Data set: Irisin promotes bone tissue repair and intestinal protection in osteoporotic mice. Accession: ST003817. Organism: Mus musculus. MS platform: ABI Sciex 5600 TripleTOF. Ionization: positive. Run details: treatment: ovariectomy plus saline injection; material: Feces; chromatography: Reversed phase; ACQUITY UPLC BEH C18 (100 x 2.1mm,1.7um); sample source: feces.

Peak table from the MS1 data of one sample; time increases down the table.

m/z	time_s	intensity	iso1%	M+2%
270.1931	125	2.2e6	-	-
304.1776	125	1.9e6	-	-
155.0705	125	1.3e6	-	-
304.1511	125	9.8e5	-	-
186.0766	126	5.8e6	7	-
140.0708	126	4.3e6	-	-
175.1233	126	2.1e6	-	-
302.2078	126	1.9e6	-	-
485.3596	126	1.5e6	-	-
333.1783	126	7.5e5	-	-
247.1295	126	4.5e6	10	-
290.1718	126	1.4e6	-	-
216.0872	126	1.2e6	-	-
330.2032	126	9.4e5	-	-
390.1781	126	8.4e5	-	-
264.1021	126	7.9e5	-	-
176.0710	126	7.7e5	-	-
221.0927	126	7.2e5	-	-
258.1707	127	3.1e6	-	-
208.0610	127	2.2e6	-	-
244.0823	127	2.2e6	-	-
320.1823	127	9.1e5	-	-
252.1097	127	8.9e5	-	-
226.0716	127	8.8e5	-	-
239.1760	128	3.5e6	15	-
274.2019	128	1.3e6	-	-
187.1445	128	1.2e6	-	-
276.1564	128	9.2e5	-	-
238.1557	128	8.0e5	-	-
291.1558	128	7.7e5	-	-
180.1366	128	7.6e5	-	-
134.6048	128	7.6e5	-	-
267.1711	128	3.3e6	17	-
221.1704	128	3.1e6	25	-
167.0455	128	1.7e6	-	-
150.0553	128	1.0e6	-	-
139.0868	128	9.8e5	-	-
247.1441	128	8.5e5	-	-
222.1131	129	6.5e6	13	-
393.2240	129	4.0e6	18	-
